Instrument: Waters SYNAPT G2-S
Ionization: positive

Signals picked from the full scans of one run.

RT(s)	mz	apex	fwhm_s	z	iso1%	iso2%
8	419.8826	1.2e3	7	-	-	-
8	304.9990	1.1e3	9	-	-	-
8	231.2519	1.1e3	7	-	-	-
9	328.8905	2.4e3	6	-	-	-
9	410.8725	2.0e3	10	-	-	-
9	302.9346	1.5e3	10	-	-	-
9	485.3029	1.3e3	11	-	-	-
10	250.9647	1.6e3	9	-	-	-
10	626.7830	1.4e3	7	-	-	-
13	172.9527	1.4e3	10	-	-	-
13	237.0786	1.3e3	10	-	-	-
13	440.8682	1.3e3	9	-	-	-
14	278.9142	1.7e3	9	-	-	-
15	175.1320	1.3e3	11	-	-	-
15	144.9964	1.2e3	10	-	-	-
16	432.8491	2.2e3	39	-	-	-
16	234.8839	1.2e3	9	-	-	-
16	411.3970	1.1e3	4	-	-	-
16	343.1321	1.1e3	7	-	-	-
17	299.1601	1.7e3	8	-	-	-
18	348.8605	3.2e3	21	-	-	-
18	358.8564	1.8e3	16	-	-	-
20	337.0585	3.2e3	23	-	-	-
20	551.6312	1.9e3	30	-	-	-
22	275.6469	7.9e3	8	-	-	-
22	275.6888	4.2e3	13	-	-	-
22	482.0649	2.6e3	7	-	-	-
22	229.8935	1.8e3	11	-	-	-
22	118.9459	1.5e3	8	-	-	-
23	557.2940	9.5e4	10	1	31	6
23	291.1102	5.7e4	14	1	15	9
23	315.0763	3.1e4	15	1	17	46
23	187.0870	1.5e4	10	-	-	-
23	335.1583	1.4e4	13	1	18	-
23	110.0604	1.4e4	10	-	-	-
23	219.1129	1.0e4	10	1	23	71
23	243.1106	8.5e3	13	-	-	-
23	555.2789	6.7e3	10	-	-	-
23	319.1057	6.7e3	14	-	-	-
23	96.0448	6.4e3	10	-	-	-
23	319.1265	6.3e3	13	-	-	-
23	235.1081	6.0e3	10	-	-	-
23	275.6283	5.3e3	10	-	-	-
23	97.0652	4.9e3	10	-	-	-
23	163.0869	4.9e3	10	-	-	-
23	275.7116	4.8e3	15	-	-	-
23	85.0652	4.8e3	10	-	-	-
23	221.5483	4.8e3	8	-	-	-
23	221.4315	4.7e3	9	-	-	-
23	238.8846	4.5e3	10	-	-	-
23	221.3924	4.4e3	10	-	-	-
23	511.3093	4.2e3	8	-	-	-
23	275.5946	3.9e3	13	-	-	-
23	239.1389	3.9e3	9	-	-	-
23	355.1179	3.9e3	9	-	-	-
23	566.2148	3.5e3	8	-	-	-
23	171.0924	3.4e3	7	-	-	-
23	119.0607	3.1e3	8	-	-	-
23	221.4986	3.1e3	7	-	-	-
23	383.0618	3.0e3	18	-	-	-
23	276.1181	2.9e3	9	-	-	-
23	421.0650	2.8e3	13	-	-	-
23	331.1877	2.7e3	9	-	-	-
23	443.2216	2.6e3	9	-	-	-
23	232.8911	2.5e3	22	-	-	-
23	263.1026	2.3e3	7	-	-	-
23	438.8295	2.2e3	74	-	-	-
23	242.8807	2.1e3	7	-	-	-
23	298.9100	1.8e3	24	-	-	-
24	275.1369	6.2e6	13	1	13	1
24	221.1289	5.3e6	10	1	12	1
24	253.1550	2.6e6	10	1	13	1
24	527.2834	8.3e5	8	1	28	5
24	305.1473	4.6e5	10	1	15	2
24	303.1316	1.6e5	13	1	16	-
24	193.0975	1.5e5	10	1	12	2
24	337.1071	1.0e5	10	1	16	3
24	161.0713	9.8e4	10	1	11	-
24	191.1181	4.9e4	10	1	12	-
24	189.1024	4.5e4	10	1	12	-
24	281.1496	4.0e4	10	1	18	9
24	567.2226	3.2e4	10	1	33	51
24	249.1235	2.9e4	10	1	22	-
24	105.0452	2.5e4	10	-	-	-
24	135.0557	2.2e4	10	-	-	-
24	123.0557	2.1e4	10	-	-	-
24	251.1390	2.1e4	10	1	16	32
24	289.1159	1.5e4	13	1	17	-
24	213.1002	1.5e4	14	1	14	-
24	589.2533	1.4e4	8	1	34	-
24	124.0397	1.4e4	10	-	-	-
24	307.0741	1.3e4	9	1	19	-
24	333.1422	1.3e4	13	1	19	-
24	321.1224	1.2e4	13	1	17	23
24	405.0941	1.2e4	13	1	18	-
24	106.0292	9.1e3	10	-	-	-
24	353.0793	9.0e3	9	-	-	-
24	559.2209	8.3e3	10	1	35	49
24	138.0554	6.6e3	8	-	-	-
24	297.1186	6.6e3	15	-	-	-
